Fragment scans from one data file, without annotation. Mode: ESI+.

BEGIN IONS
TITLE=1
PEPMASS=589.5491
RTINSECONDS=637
110.0087 11
313.2735 30
314.2767 90
315.2784 79
316.2817 55
377.9769 11
554.5120 100
END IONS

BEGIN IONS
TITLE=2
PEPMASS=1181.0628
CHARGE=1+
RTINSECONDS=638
313.2723 100
339.2884 50
471.9819 5
547.7383 5
551.4999 29
577.5181 52
740.4296 5
767.4524 5
877.3804 5
885.0701 5
915.9647 6
959.1125 6
END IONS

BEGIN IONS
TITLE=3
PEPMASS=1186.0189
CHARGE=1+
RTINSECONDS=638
252.9928 5
257.2711 6
591.4924 40
617.5097 100
END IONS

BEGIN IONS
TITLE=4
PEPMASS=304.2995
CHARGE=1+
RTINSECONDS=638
51.9046 5
52.0116 6
78.9846 7
111.1165 25
199.1694 16
278.3337 9
286.1156 10
304.2991 100
END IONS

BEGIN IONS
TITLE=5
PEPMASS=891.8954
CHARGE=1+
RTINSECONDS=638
268.2993 5
338.3043 5
341.3092 5
341.3510 100
605.4963 4
605.5965 65
851.0292 3
870.0990 4
891.8932 44
END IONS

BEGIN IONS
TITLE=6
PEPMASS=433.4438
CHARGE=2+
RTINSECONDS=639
62.9617 1
69.9135 1
71.0855 3
88.5424 1
109.1004 2
150.2710 2
160.8668 2
256.2636 3
268.2990 14
296.8112 4
305.8168 3
311.2949 2
312.2887 16
314.3284 6
314.8286 3
341.3508 14
342.3548 2
424.4377 5
424.9379 5
425.4306 2
433.4428 100
554.5928 2
628.2999 2
786.2258 2
END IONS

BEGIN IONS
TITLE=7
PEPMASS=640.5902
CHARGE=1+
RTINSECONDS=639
56.0590 80
182.8942 83
243.9404 96
267.9413 82
518.2473 100
558.4971 99
END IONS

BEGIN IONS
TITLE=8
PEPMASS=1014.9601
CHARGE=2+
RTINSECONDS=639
165.1066 18
173.4361 15
224.8348 21
289.3202 25
433.4417 30
446.4537 87
446.9539 100
661.2670 29
740.0021 25
END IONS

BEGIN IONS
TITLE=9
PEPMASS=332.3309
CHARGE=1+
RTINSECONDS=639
55.9794 3
57.0342 4
64.8875 4
64.9783 4
149.0599 23
311.1264 5
332.3300 100
END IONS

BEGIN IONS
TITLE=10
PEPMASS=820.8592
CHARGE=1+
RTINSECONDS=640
79.9402 22
149.0419 22
184.0730 100
268.2994 70
319.1342 22
332.1053 23
350.2515 27
553.5645 29
626.3963 24
764.4208 23
END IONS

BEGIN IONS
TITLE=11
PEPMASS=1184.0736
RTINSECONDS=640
105.9528 37
186.0613 41
224.8668 45
301.1418 41
308.7859 52
313.2721 93
314.2764 100
671.7608 50
END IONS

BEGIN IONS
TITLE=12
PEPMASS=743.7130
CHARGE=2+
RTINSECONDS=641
338.3050 3
341.3516 4
446.4507 100
446.9520 33
END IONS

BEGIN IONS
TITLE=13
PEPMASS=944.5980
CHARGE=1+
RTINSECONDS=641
95.9296 11
126.8464 10
151.0867 10
156.0695 11
197.0723 11
480.1114 12
661.6097 100
780.8094 15
END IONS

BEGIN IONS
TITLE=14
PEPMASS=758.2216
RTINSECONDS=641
75.9368 11
91.0573 11
114.9045 11
132.1549 11
167.0547 20
184.0727 28
221.0833 14
225.0419 14
239.0944 20
281.0518 13
299.0611 100
355.0687 23
359.0280 26
415.0347 32
429.0844 32
503.1045 23
END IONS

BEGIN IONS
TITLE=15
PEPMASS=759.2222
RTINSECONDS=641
59.0683 18
66.0326 18
146.0566 18
184.0731 35
220.2272 20
239.0948 28
299.0605 100
359.0268 29
361.8157 21
421.4799 24
549.2714 21
751.5553 24
END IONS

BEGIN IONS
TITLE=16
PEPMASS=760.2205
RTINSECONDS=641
184.0727 100
299.0602 10
300.0616 10
301.0587 6
336.0106 4
359.0252 5
737.1167 5
END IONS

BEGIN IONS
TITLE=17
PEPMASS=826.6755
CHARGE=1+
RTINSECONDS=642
184.0729 47
252.2686 16
264.2678 100
264.2963 6
282.2784 9
382.3627 4
616.5994 16
628.5002 5
628.6002 81
630.6151 12
646.6122 36
808.6579 12
END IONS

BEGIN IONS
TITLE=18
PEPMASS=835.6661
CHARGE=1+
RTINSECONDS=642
86.0957 31
223.8745 34
404.3329 39
652.5972 93
776.5799 100
835.6564 74
END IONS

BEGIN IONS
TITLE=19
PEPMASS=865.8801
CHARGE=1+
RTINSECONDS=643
75.0343 14
328.2656 18
341.3519 100
341.3888 19
370.4126 19
442.2186 21
456.7352 18
532.1770 19
579.5782 77
616.2370 22
795.4368 20
865.8696 46
END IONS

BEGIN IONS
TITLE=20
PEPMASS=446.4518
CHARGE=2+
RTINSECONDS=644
69.0697 1
74.0600 2
81.0696 1
83.0854 2
91.2921 1
95.0854 1
97.1010 1
109.1013 1
111.6113 1
111.7369 1
121.1007 1
192.7005 1
247.2419 1
265.2523 1
268.2988 12
269.3035 1
283.8023 2
284.3044 1
287.3050 2
288.3000 1
296.8100 5
297.3109 2
305.8156 1
314.3280 6
314.8308 2
324.4490 1
338.3043 15
339.3079 2
341.3514 11
341.3904 1
342.3562 2
437.4459 6
437.9405 8
438.4382 3
446.4505 100
554.5959 2
END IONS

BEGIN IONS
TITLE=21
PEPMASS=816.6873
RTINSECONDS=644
184.0729 100
END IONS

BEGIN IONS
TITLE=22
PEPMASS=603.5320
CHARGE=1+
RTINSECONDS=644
56.0622 55
67.9440 52
108.1468 71
258.0020 66
332.1421 65
438.0594 70
603.5297 100
END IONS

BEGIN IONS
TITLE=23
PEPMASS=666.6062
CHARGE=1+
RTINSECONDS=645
237.0499 80
241.8207 75
428.4734 80
519.1273 100
594.0296 78
624.0538 83
END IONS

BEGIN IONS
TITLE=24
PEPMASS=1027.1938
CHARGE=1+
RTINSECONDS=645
121.9150 91
174.9623 85
239.0906 100
257.9819 79
455.5508 88
645.9625 94
END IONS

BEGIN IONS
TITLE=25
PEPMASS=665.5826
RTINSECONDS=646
60.0730 80
68.9947 93
74.5085 86
107.1812 100
114.2485 75
312.1861 89
END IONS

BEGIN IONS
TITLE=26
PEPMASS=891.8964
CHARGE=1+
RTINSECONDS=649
110.8650 8
255.7378 8
316.8550 10
338.3042 13
341.3522 100
567.6774 10
605.5969 69
665.0308 8
846.2781 11
891.8897 59
END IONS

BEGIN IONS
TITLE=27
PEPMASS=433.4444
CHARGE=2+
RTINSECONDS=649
71.0856 4
85.1011 4
87.3855 3
90.0454 3
112.1692 3
130.2562 3
215.2162 4
268.2985 12
271.1562 4
296.8098 8
312.2892 15
314.3282 11
341.3498 8
424.4364 6
424.9327 10
425.4309 5
433.4424 100
483.8813 4
END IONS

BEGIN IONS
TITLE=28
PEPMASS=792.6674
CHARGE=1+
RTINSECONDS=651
78.9335 82
277.1661 79
339.1535 83
381.2582 86
509.0939 78
667.0115 100
END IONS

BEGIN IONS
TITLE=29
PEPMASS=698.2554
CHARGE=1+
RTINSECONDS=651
57.0115 20
118.8985 27
167.0541 35
221.0836 51
225.0425 36
236.9147 33
239.0945 100
274.7777 28
295.1015 54
306.2688 31
395.3887 31
519.5650 35
627.5273 31
657.2218 35
END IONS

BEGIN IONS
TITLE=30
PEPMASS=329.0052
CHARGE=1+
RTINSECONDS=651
62.0824 6
89.0184 7
98.9839 100
99.8955 8
173.0227 8
174.9918 34
176.9887 19
252.9966 13
END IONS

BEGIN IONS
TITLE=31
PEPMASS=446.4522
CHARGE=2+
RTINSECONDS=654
67.8696 1
69.0698 1
74.0601 1
81.0700 1
83.0854 1
95.0852 1
97.1013 1
107.3036 1
109.1013 1
109.7280 1
111.6112 1
192.7006 2
202.7204 1
258.7628 1
268.2987 12
269.3036 2
282.2807 1
283.8021 2
287.3054 2
296.8101 6
297.3111 1
314.3282 8
314.8295 3
338.3040 14
339.3096 2
341.3511 12
342.3558 2
428.9336 1
437.4486 5
437.9428 8
438.4386 2
443.6162 1
446.4505 100
554.5952 3
566.7619 1
629.2944 1
END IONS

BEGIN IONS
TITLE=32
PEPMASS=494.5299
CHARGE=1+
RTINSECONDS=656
52.2494 9
53.8217 8
54.2419 9
54.4579 7
62.1435 10
91.2951 11
197.6185 14
203.6007 10
247.1627 11
285.4056 11
494.5288 100
END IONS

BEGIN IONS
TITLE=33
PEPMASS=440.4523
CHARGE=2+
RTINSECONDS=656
66.4798 11
74.4132 12
80.7249 12
87.3312 13
101.2515 13
174.8337 15
260.5956 13
282.4339 15
291.0305 15
294.2201 16
419.5163 16
429.2600 16
440.4496 100
815.8413 17
END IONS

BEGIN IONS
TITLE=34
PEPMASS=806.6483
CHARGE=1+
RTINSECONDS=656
103.8627 18
183.1294 21
202.1665 24
218.9424 41
365.8511 23
392.6721 23
635.5698 26
806.6459 100
END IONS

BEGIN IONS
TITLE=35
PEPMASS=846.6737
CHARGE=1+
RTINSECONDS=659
65.0710 10
85.8781 9
147.9104 11
184.0728 100
193.2372 12
208.9424 11
226.0581 12
228.2900 10
620.2414 14
661.6116 36
667.8988 12
798.6844 13
END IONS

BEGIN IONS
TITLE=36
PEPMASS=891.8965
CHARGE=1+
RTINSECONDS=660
233.0417 19
237.8696 16
341.3511 100
402.8035 23
563.2537 19
605.5933 46
642.9802 19
769.9685 21
891.8863 35
END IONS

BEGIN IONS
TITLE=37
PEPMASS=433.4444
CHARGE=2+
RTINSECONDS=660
71.0855 8
77.8233 8
84.3614 9
333.0791 11
341.3505 11
433.4422 100
444.9791 11
598.8234 10
664.9639 11
758.6396 12
END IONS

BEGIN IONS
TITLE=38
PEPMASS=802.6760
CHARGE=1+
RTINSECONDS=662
184.0729 100
185.0764 4
802.6678 5
END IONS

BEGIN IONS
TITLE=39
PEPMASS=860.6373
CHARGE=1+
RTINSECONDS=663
78.6661 17
89.7061 16
91.2946 27
98.6493 20
184.0734 29
258.3474 20
675.6281 100
END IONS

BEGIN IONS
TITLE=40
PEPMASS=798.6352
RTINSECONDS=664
69.0371 14
86.0964 31
146.9823 42
184.0726 17
307.2743 17
309.3098 16
437.2548 17
574.6347 17
590.3250 17
593.5837 53
739.5526 100
798.6291 82
END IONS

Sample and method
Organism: Homo sapiens
Instrument: Thermo Q Exactive Orbitrap
Extract: butanol-methanol 1:1
Material: prostate cancer cells
Genotype: empty vector control
Strain: CWR22res
Sample: condition: CWR22res_EV; chromatography: Reversed phase; Acquity CSH C18 (100 x 2.1mm, 1.7um)
Data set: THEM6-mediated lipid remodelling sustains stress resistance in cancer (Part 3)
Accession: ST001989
